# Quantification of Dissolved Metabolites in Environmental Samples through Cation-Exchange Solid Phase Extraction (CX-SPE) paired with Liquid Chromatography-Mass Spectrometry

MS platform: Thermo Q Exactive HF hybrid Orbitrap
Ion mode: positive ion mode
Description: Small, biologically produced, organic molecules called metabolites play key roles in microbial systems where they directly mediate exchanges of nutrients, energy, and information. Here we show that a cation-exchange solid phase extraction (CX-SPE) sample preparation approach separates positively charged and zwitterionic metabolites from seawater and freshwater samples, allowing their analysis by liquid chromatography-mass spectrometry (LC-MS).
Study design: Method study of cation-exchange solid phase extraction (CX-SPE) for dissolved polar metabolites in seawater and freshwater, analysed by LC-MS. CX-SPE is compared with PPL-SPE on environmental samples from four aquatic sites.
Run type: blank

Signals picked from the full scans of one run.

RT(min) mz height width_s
2.91 397.974 1.5e5 13
2.91 370.963 1.4e5 16
2.91 458.026 1.2e5 16
2.91 105.045 1.2e5 18
2.91 355.935 1.1e5 12
2.92 456.028 2.3e5 18
2.94 96.045 4.1e5 17
2.94 97.040 1.4e5 16
3.01 69.046 3.6e5 9
3.08 130.087 3.7e5 32
3.16 60.045 3.2e5 7
3.19 239.176 5.3e5 37
3.19 105.045 1.2e5 12
3.20 125.083 4.5e5 53
3.26 124.040 2.9e5 13
3.31 113.071 2.5e5 38
3.31 121.040 1.2e5 42
3.33 72.082 4.4e5 32
3.36 100.076 2.8e5 102
3.47 60.045 3.5e5 22
3.56 309.041 2.0e6 390
3.56 368.099 5.7e5 706
3.56 382.131 2.2e5 206
3.56 274.274 1.7e5 478
3.58 120.056 2.9e5 15
3.61 109.077 2.8e5 72
3.61 154.077 1.4e5 17
3.62 170.101 1.6e5 20
3.65 153.074 1.8e6 17
3.67 171.085 2.8e6 17
3.67 87.056 1.9e5 169
3.73 105.045 1.2e5 17
3.75 124.040 4.2e5 34
3.75 60.045 3.5e5 10
3.75 176.002 3.5e5 5
3.75 91.030 2.8e5 27
3.75 172.091 1.7e5 10
3.75 154.080 1.3e5 13
3.79 60.045 3.7e5 15
3.81 105.045 1.2e5 5
